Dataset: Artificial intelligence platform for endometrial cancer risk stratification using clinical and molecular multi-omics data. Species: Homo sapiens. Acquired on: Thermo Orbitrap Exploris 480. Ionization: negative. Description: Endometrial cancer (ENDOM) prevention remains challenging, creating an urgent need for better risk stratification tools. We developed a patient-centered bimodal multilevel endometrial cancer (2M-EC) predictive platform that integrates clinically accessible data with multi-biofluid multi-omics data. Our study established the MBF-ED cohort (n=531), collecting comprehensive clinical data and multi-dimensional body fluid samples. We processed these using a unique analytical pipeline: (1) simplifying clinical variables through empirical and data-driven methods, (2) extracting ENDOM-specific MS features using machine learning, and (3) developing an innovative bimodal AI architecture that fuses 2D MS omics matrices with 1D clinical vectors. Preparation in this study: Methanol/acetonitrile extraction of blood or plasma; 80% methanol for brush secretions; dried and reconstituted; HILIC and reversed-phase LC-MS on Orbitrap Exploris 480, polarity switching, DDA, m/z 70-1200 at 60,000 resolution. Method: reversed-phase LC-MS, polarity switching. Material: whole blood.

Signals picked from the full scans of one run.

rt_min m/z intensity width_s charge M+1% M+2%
0.35 96.970 1.1e6 17 - - -
0.55 456.995 1.8e6 3 - - -
0.55 174.992 1.7e6 3 - - -
0.55 220.996 1.3e6 3 - - -
0.55 390.965 1.3e6 3 - - -
0.55 267.934 1.2e6 3 - - -
0.55 538.998 1.0e6 3 - - -
0.55 202.987 9.7e5 3 - - -
0.56 441.018 2.8e6 3 1 26 16
0.56 517.004 2.7e6 3 - - -
0.56 394.982 2.2e6 3 - - -
0.56 208.931 1.5e6 3 - - -
0.56 344.999 9.4e5 3 - - -
0.56 476.988 7.0e5 3 - - -
0.56 184.886 6.4e5 2 - - -
0.56 210.928 5.8e5 2 - - -
0.56 317.004 5.7e5 3 - - -
0.57 443.038 4.6e6 2 - - -
0.57 336.993 4.4e6 3 1 29 36
0.57 332.977 3.1e6 3 1 21 29
0.57 503.024 2.7e6 3 - - -
0.57 329.022 2.3e6 3 1 30 -
0.57 445.036 2.2e6 3 - - -
0.57 276.982 2.1e6 3 1 27 -
0.57 176.981 2.0e6 4 - - -
0.57 287.011 1.5e6 3 1 32 -
0.57 194.982 1.5e6 5 - - -
0.57 583.029 1.2e6 3 - - -
0.57 178.978 1.1e6 3 - - -
0.57 462.990 9.2e5 3 - - -
0.57 541.019 7.9e5 3 - - -
0.57 382.006 7.7e5 5 - - -
0.57 331.969 6.2e5 3 - - -
0.57 461.011 5.8e5 3 - - -
0.59 465.017 4.2e6 2 1 49 -
0.59 525.041 3.4e6 3 - - -
0.59 318.995 2.5e6 4 1 29 -
0.59 401.027 2.5e6 2 - - -
0.59 527.039 2.2e6 3 - - -
0.59 609.039 2.0e6 3 - - -
